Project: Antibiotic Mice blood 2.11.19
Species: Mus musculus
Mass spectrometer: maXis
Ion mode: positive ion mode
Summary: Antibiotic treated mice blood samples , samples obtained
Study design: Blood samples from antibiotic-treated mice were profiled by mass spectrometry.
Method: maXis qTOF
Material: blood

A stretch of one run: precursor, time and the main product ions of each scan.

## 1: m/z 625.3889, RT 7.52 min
#1 104.107   26
#2 125.000   31
#3 184.074   999
#4 185.077   94
#5 254.923   28
#6 393.973   28
#7 413.990   22
#8 415.965   31
#9 455.992   29
#10 475.996   30
#11 477.995   43
#12 540.013   79
#13 541.019   25
#14 558.019   47
#15 559.013   25
#16 622.031   587
#17 623.029   189

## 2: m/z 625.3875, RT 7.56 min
#1 111.117   38
#2 125.006   22
#3 184.074   546
#4 186.078   36
#5 245.910   23
#6 269.933   26
#7 287.941   28
#8 289.940   46
#9 290.927   30
#10 291.940   25
#11 331.949   31
#12 351.954   22
#13 352.965   39
#14 353.956   40
#15 370.952   30
#16 372.968   25
#17 393.960   44
#18 395.951   26
#19 413.986   38
#20 415.957   58
#21 416.951   32
#22 439.346   65
#23 440.340   31
#24 455.972   28
#25 456.018   23
#26 457.986   27
#27 475.980   36
#28 476.998   38
#29 477.995   67
#30 540.007   164
#31 541.013   65
#32 558.032   30
#33 621.946   46
#34 622.027   999
#35 622.948   23
#36 623.032   371

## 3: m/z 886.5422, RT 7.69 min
#1 104.108   49
#2 119.084   44
#3 120.042   46
#4 167.180   45
#5 184.017   50
#6 184.073   999
#7 185.073   163
#8 304.227   46
#9 318.023   65
#10 339.272   44
#11 341.300   171
#12 345.171   44
#13 478.329   76
#14 627.534   114
#15 868.593   60
#16 870.552   52

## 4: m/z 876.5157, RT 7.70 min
#1 104.106   66
#2 184.031   67
#3 184.073   999
#4 185.073   102
#5 185.096   58
#6 187.123   51
#7 202.138   50
#8 215.180   55
#9 295.171   49
#10 342.324   66
#11 416.756   56
#12 417.261   56
#13 510.169   54
#14 756.576   55
#15 840.452   56
#16 858.558   71
#17 873.526   53
#18 874.570   71
#19 876.521   179

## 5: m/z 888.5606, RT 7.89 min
#1 93.069   46
#2 155.004   49
#3 184.072   999
#4 185.069   113
#5 185.096   56
#6 215.108   66
#7 274.071   49
#8 282.005   49
#9 314.285   50
#10 341.303   94
#11 382.204   62
#12 478.336   53
#13 550.231   54
#14 588.478   49
#15 622.373   49
#16 627.547   142
#17 756.558   49
#18 867.513   51
#19 885.555   60
#20 886.557   108

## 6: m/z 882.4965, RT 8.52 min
#1 130.069   66
#2 184.028   50
#3 184.072   999
#4 185.075   51
#5 203.172   50
#6 233.072   57
#7 277.974   51
#8 283.014   113
#9 284.000   57
#10 285.000   60
#11 305.980   275
#12 377.201   59
#13 506.360   69
#14 521.215   61
#15 524.234   52
#16 695.469   68
#17 697.511   52

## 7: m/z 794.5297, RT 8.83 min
#1 86.096   32
#2 104.109   24
#3 146.983   26
#4 184.073   999
#5 185.078   53
#6 186.076   23
#7 611.471   102
#8 612.459   22
#9 613.472   32
#10 735.461   104
#11 736.467   22
#12 737.473   53

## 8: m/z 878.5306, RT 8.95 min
#1 147.123   47
#2 184.073   999
#3 185.068   32
#4 190.029   40
#5 207.951   32
#6 207.999   306
#7 249.063   31
#8 265.262   37
#9 267.999   107
#10 282.008   48
#11 284.001   142
#12 303.989   40
#13 305.979   164
#14 313.281   63
#15 315.034   32
#16 322.009   51
#17 324.032   32
#18 357.244   37
#19 502.343   46
#20 506.388   60
#21 562.245   31
#22 563.267   31
#23 577.512   55
#24 695.526   45
#25 876.585   76

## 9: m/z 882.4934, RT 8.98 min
#1 104.109   64
#2 109.101   49
#3 147.073   57
#4 184.074   999
#5 185.080   50
#6 204.142   51
#7 207.994   142
#8 259.095   53
#9 265.957   61
#10 268.003   86
#11 284.003   152
#12 285.002   76
#13 295.975   51
#14 305.977   403
#15 378.058   49
#16 591.212   62
#17 880.554   59
#18 882.503   87

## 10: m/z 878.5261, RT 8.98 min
#1 83.087   42
#2 120.086   41
#3 184.073   999
#4 185.075   100
#5 207.998   105
#6 208.897   44
#7 249.970   42
#8 256.152   39
#9 268.003   175
#10 270.010   71
#11 283.998   370
#12 284.993   73
#13 285.996   41
#14 305.980   87
#15 322.022   42
#16 324.024   46
#17 577.522   84
#18 601.532   51
#19 695.466   36
#20 704.416   49
#21 706.449   36
#22 856.581   42
#23 874.613   38
#24 875.599   68
#25 876.589   46

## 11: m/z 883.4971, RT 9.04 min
#1 95.086   56
#2 103.032   44
#3 104.107   46
#4 109.098   46
#5 125.095   61
#6 145.099   58
#7 146.980   57
#8 184.071   999
#9 185.083   130
#10 198.090   50
#11 207.994   88
#12 268.009   174
#13 285.994   49
#14 305.984   160
#15 306.980   60
#16 341.293   65
#17 396.111   60
#18 603.517   84
#19 638.394   46
#20 852.544   43
#21 866.571   58
#22 880.550   47

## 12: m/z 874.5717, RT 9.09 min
#1 86.093   24
#2 184.073   999
#3 185.069   40
#4 207.995   70
#5 263.207   33
#6 267.993   69
#7 283.996   146
#8 293.216   26
#9 322.013   44
#10 341.302   26
#11 397.298   25
#12 480.340   25
#13 522.351   23
#14 552.501   23
#15 577.523   52
#16 578.247   32
#17 578.501   49
#18 589.134   23
#19 671.506   25
#20 856.571   44
#21 857.519   23
#22 872.580   40
#23 874.576   106
